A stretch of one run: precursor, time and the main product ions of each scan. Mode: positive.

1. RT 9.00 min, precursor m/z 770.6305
161.1320=2|311.3136=2|471.3524=2|473.3637=5|497.3581=2|499.3776=7|501.3886=2|525.3975=5|547.4724=33|663.3747=2|688.6546=2|705.4616=6|708.6292=3|710.3768=3|712.3798=13|735.5128=4|753.5088=3|770.6236=100

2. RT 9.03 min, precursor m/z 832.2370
88.1149=1|207.0309=1|221.0841=4|281.0508=5|295.1029=1|341.0175=2|355.0688=18|413.2710=1|415.0348=2|429.0911=3|503.1039=3|575.4902=1|577.1303=1|649.5215=1|772.6167=2|773.5056=1|815.2188=1|832.2369=100

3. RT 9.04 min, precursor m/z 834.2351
184.0703=2|221.0839=2|281.0498=4|282.0537=2|283.0466=2|341.0201=1|355.0700=8|356.0689=5|357.0696=6|429.0907=2|430.0914=1|431.0950=1|503.1093=2|505.0965=2|589.4870=1|601.5073=2|683.5832=2|834.2355=100

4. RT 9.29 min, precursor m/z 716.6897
59.0626=12|88.1133=4|356.9781=1|460.3400=1|498.7740=1|552.4957=1|609.2527=1|629.5948=1|658.6397=1|687.5660=1|698.6790=2|699.6057=1|714.4178=1|716.6921=100

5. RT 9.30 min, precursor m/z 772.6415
161.1316=2|184.0732=1|473.3636=3|499.3756=9|501.3944=12|527.4051=2|549.4865=39|687.5702=4|737.4951=1|755.5255=1|772.6384=100

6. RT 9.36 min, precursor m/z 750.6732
88.1131=17|451.3783=3|453.3905=6|465.3884=2|477.3947=3|479.4124=3|491.4113=3|493.4214=2|505.4244=2|507.4397=3|519.4390=2|533.4495=2|547.4732=2|561.4844=3|575.5006=3|589.5208=1|732.7186=3|750.6642=100

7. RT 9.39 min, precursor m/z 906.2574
207.0318=1|221.0837=3|267.0063=1|281.0497=3|295.1023=1|341.0177=4|355.0699=11|400.9856=1|415.0378=1|429.0858=15|503.1086=2|577.1345=1|651.1409=1|821.6365=1|846.5979=1|889.2329=2|889.6764=1|906.2563=100

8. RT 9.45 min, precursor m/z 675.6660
360.3524=13|640.6267=100|658.6349=2|675.6653=14

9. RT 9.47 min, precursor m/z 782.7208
88.0806=1|88.1130=20|184.0731=21|477.3278=2|495.4266=2|509.4342=3|523.4637=2|551.4814=4|551.5054=7|599.4896=3|681.6480=1|723.4733=2|724.6714=4|724.7001=1|729.6106=1|747.6201=19|765.7097=2|782.7123=100

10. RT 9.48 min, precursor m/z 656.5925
161.1342=2|189.1610=2|243.2081=2|271.2289=4|309.0471=8|369.3517=100|383.3109=3|411.3427=2|439.3790=14|467.4147=2|495.4436=4|549.2862=3|591.3758=10|621.4141=3|639.4263=3|639.5795=9|656.5938=35

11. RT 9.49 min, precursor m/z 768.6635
149.1318=2|151.0741=9|163.1508=1|175.1505=1|177.1633=2|191.1058=5|205.1201=3|231.2097=1|395.2936=1|397.3122=2|477.4434=1|533.4371=2|580.4355=2|601.5025=2|652.4547=1|669.5591=1|751.6382=19|768.6580=100

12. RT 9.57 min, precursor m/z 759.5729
184.0719=16|185.0750=3|264.2635=2|265.2721=1|503.4852=2|699.5762=2|759.5698=100

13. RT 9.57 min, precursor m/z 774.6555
161.1312=3|445.2118=2|473.3613=1|501.3908=34|529.4179=1|551.5037=49|715.4581=1|757.7222=2|769.6495=1|774.6589=100

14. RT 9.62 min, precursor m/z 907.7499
59.0638=3|822.6606=37|872.7745=1|907.7413=100

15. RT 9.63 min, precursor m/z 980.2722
221.0842=3|281.0510=6|291.2311=2|295.1039=1|341.0156=2|355.0682=6|415.0374=1|429.0880=9|503.1064=8|655.4897=4|895.6816=1|898.7008=1|963.7211=41|980.2726=100

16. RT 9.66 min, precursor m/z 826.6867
161.1318=1|501.3934=1|525.3902=6|527.4105=13|529.4241=5|603.5325=37|809.7553=1|826.6860=100

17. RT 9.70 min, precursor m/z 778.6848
221.0476=7|473.3280=12|479.4089=4|481.4241=13|493.4230=3|505.4253=6|507.4395=5|519.4397=8|521.4577=3|522.5226=3|533.4544=3|535.4752=3|561.4879=8|575.5021=4|725.6080=4|743.6196=42|761.6318=6|778.6819=100

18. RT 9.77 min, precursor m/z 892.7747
285.2228=8|311.2540=14|337.2741=8|545.4553=9|547.4708=97|571.4711=66|573.4863=100|595.4709=34|597.4857=42|599.4993=9|619.4697=15|619.5248=7|621.4861=37|623.5021=9|647.5016=19|827.6600=10|857.7021=17|875.7099=71

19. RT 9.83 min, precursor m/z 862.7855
88.1129=29|547.4770=1|549.4863=4|551.5087=1|575.5034=11|577.5168=6|589.4811=1|603.5308=3|845.7177=3|862.7796=100

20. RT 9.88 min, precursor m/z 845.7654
263.2353=2|545.4513=9|546.4588=15|547.4716=45|548.4744=84|573.4864=48|574.4902=100|576.5081=2|599.5012=8|600.5055=19|601.5172=6|602.5192=14|810.6995=4|828.7129=33

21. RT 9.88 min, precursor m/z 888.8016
88.1133=24|573.4897=1|575.5007=8|577.5184=11|589.4843=1|601.5167=8|603.5303=5|871.7357=5|885.9596=1|888.7926=100

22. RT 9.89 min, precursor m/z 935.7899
59.0624=13|828.6605=2|849.6920=3|850.6949=100|853.6802=3|875.6888=3|891.6844=2|900.7441=4

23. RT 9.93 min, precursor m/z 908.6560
311.2373=3|561.4858=7|562.4919=12|563.4960=13|587.4936=5|599.5161=4|610.4996=3|611.5011=7|623.4858=3|649.5098=4|823.6791=84|826.6993=3|850.6944=80|864.6711=4|873.7585=4|890.8390=4|891.7390=12|908.6492=100

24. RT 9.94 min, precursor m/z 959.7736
88.1138=63|89.1157=8|299.1905=5|325.2091=5|577.5283=7|613.4831=14|623.4981=8|639.4767=5|639.5044=12|827.6510=12|874.6897=64|877.7172=100|899.7032=89|899.7567=8|901.7278=37|915.7008=28|915.7328=14|942.7822=6

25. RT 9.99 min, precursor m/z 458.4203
88.1133=100|102.1255=10|398.2972=7|458.4224=57

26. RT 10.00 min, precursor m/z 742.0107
576.8442=1|577.8519=26|659.9344=12|659.9673=1|742.0052=100

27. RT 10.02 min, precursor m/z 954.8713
100.1134=3|101.1117=2|102.1283=100|847.5317=3|937.7399=11|951.7938=3

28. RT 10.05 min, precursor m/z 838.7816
59.0626=1|88.1133=21|551.5019=3|579.5344=1|761.5018=6|773.5526=2|791.5204=1|791.5627=2|836.0101=1|838.7779=100

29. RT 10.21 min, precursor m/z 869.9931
88.1148=30|251.2534=9|265.2569=38|595.5070=43|596.4718=43|599.5211=100|852.6904=17|855.7521=68

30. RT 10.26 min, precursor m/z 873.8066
261.2216=12|313.2745=10|549.4878=10|550.4910=16|552.5063=12|573.4872=36|574.4905=63|575.5030=43|576.5058=76|577.5184=60|578.5214=100|599.5032=48|600.5062=94|601.5193=10|602.5219=22|604.5367=8|838.7352=15|856.7464=65

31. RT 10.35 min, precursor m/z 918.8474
88.1133=59|612.8840=6|613.8906=75|614.8950=44|615.8979=2|915.9128=2|918.8431=100

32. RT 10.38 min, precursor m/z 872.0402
573.5042=15|574.4713=15|575.4968=41|577.5182=7|589.5808=23|601.5292=8|853.7186=27|853.7402=100|853.7870=27

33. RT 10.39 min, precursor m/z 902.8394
265.2520=3|339.2898=2|340.2940=2|576.5035=2|577.5070=2|601.5177=38|602.5216=91|603.5248=100|604.5374=58|605.5398=61|628.5353=2|629.5424=3|867.7673=5|885.7803=38|899.9208=3

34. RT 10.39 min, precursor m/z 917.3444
610.8986=3|611.8788=26|612.8833=100|613.8897=77|614.8961=19|914.4130=3|917.3422=95

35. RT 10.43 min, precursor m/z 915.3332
609.8651=7|610.8707=52|611.8777=53|612.8837=38|613.8906=16|614.8930=3|915.3287=100

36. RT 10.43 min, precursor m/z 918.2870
611.8873=4|612.8847=28|613.8892=100|614.8967=29|615.8966=2|915.4138=2

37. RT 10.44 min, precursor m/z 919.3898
612.8839=7|613.8904=68|614.8934=100|615.8988=11

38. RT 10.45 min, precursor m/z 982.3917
88.1140=17|100.1137=13|601.5346=3|602.5175=4|919.6168=3|965.7236=11|979.6423=3|982.3933=100

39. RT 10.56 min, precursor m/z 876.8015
239.2362=3|265.2512=8|313.2732=3|339.2886=5|575.5002=17|577.5143=100|578.5403=20|578.9062=8|579.0903=5|579.2755=6|579.4554=6|579.5188=7|603.5294=83|604.5615=7|605.5226=27|859.7704=23|874.0006=6|876.7955=62

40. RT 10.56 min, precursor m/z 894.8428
59.0638=1|88.1130=15|325.0956=2|551.5038=2|552.4897=1|552.5193=4|577.5070=1|577.5358=2|578.5208=4|623.4767=1|625.4950=1|816.6630=1|829.6696=8|834.7393=2|834.7723=2|859.6978=8|859.7433=1|894.8370=100

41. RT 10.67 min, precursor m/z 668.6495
135.1175=2|147.1174=3|161.1329=3|162.1363=2|244.2144=2|369.3522=49|370.3553=100|371.3589=80

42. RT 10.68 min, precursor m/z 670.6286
135.1167=2|162.1367=3|163.1409=2|244.2113=2|369.3510=13|370.3560=60|371.3584=100|372.3615=84|373.3646=23|670.6274=96

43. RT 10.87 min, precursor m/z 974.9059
88.1124=9|100.1120=1|579.5361=2|872.7780=12|873.7769=42|939.9738=1|956.9650=1|974.9035=100

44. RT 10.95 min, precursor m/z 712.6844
88.1133=100|102.1291=5|287.2398=3|297.2563=2|369.3394=3|369.3557=22|370.3499=19|370.3628=9|371.3634=9|411.3302=6|439.3807=14|467.4072=28|467.4545=3|495.4392=44|523.4702=6|551.5082=7|695.6516=10

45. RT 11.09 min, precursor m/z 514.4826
88.1136=92|102.1292=3|116.1462=5|413.2666=14|479.2942=2|479.3375=3|497.3845=3|497.4559=2|514.4836=100

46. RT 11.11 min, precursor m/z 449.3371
59.0635=45|60.0880=1|88.1144=6|102.1279=17|151.0300=2|185.0778=1|350.3248=1|362.1971=1|366.1800=1|368.3328=3|449.3372=100

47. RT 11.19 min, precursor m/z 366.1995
88.1130=74|201.0441=8|279.0928=100|331.2596=4|349.2927=2|366.2000=36

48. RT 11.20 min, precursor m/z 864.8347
549.4778=2|563.5384=12|565.5521=69|577.5135=16|579.5302=4|591.5696=73|593.5876=10|605.5411=3|619.5994=5|647.6339=4|787.6476=2|829.6778=2|829.7469=2|846.7336=2|847.8138=18|864.8276=100

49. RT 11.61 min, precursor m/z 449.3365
59.0630=46|88.1128=1|102.1281=4|449.3392=100

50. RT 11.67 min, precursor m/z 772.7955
97.1020=2|111.1171=2|125.1322=2|279.2320=3|298.2734=3|475.5234=32|492.5500=5|517.4972=2|571.6141=3|643.6368=3|755.7628=62|772.7852=100

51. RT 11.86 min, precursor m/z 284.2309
84.0818=3|88.1132=100|102.1275=4|114.9620=4|139.0914=3|155.0846=4|183.1114=3|197.1289=6|197.1454=3|199.1812=12|201.1601=5|225.1220=3|242.1509=4|249.1886=3|266.1833=3|267.1489=5|267.1944=3|284.2320=58

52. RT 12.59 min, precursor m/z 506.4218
88.1134=17|102.1278=5|116.1437=100|506.4201=46

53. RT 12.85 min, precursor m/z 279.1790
88.1133=44|98.9762=81|121.0286=4|149.0231=100|158.0130=5|158.9965=38|159.0328=60|173.0516=3|192.1594=2|201.0460=31|205.0853=11|218.9373=2|219.0190=3|219.0539=18|219.0898=17

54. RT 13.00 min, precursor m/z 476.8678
88.1127=19|128.9526=28|263.0161=41|269.0464=43|345.0945=16|356.9329=64|372.9351=23|373.0496=23|398.8523=100|398.9016=18|416.8118=24|416.8599=24|416.9110=54|416.9819=33|432.9645=92|433.0404=18|440.8889=25|460.2881=44

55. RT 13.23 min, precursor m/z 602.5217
88.1130=47|217.1207=2|462.8622=1|602.5153=100

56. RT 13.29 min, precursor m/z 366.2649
88.1132=75|201.0457=10|223.1082=2|279.0928=100|279.1820=2|282.1809=2|331.2503=5|366.2646=24

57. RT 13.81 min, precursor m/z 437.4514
88.1130=100|102.1272=5|149.0227=4|350.2135=5|350.3412=14|377.1958=6|377.2481=11|392.2892=6|420.3033=3|420.3337=3|437.4451=77

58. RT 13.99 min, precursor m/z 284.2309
84.0814=3|88.1134=100|102.1276=5|114.9630=4|127.0864=4|179.9948=3|183.0748=3|183.1126=4|197.1296=9|199.1792=14|201.1597=6|225.1194=4|239.1483=4|242.1498=4|249.1851=3|267.1349=4|267.1552=4|284.2310=52

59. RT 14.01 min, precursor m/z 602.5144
88.1132=51|217.1264=1|384.3299=1|420.8922=1|441.3909=1|464.8198=2|525.2118=3|542.3029=1|542.8389=1|542.9188=2|567.4622=1|602.5183=100

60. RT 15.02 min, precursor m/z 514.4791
88.1136=82|102.1300=3|116.1449=2|301.1447=2|413.2659=52|514.4816=100

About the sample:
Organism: Homo sapiens
Sample: material: plasma; clinical group: scleroderma, high risk, borderline pulmonary pressures; treatment: peak exercise; method: reversed-phase LC-MS, positive mode, QTOF
Study: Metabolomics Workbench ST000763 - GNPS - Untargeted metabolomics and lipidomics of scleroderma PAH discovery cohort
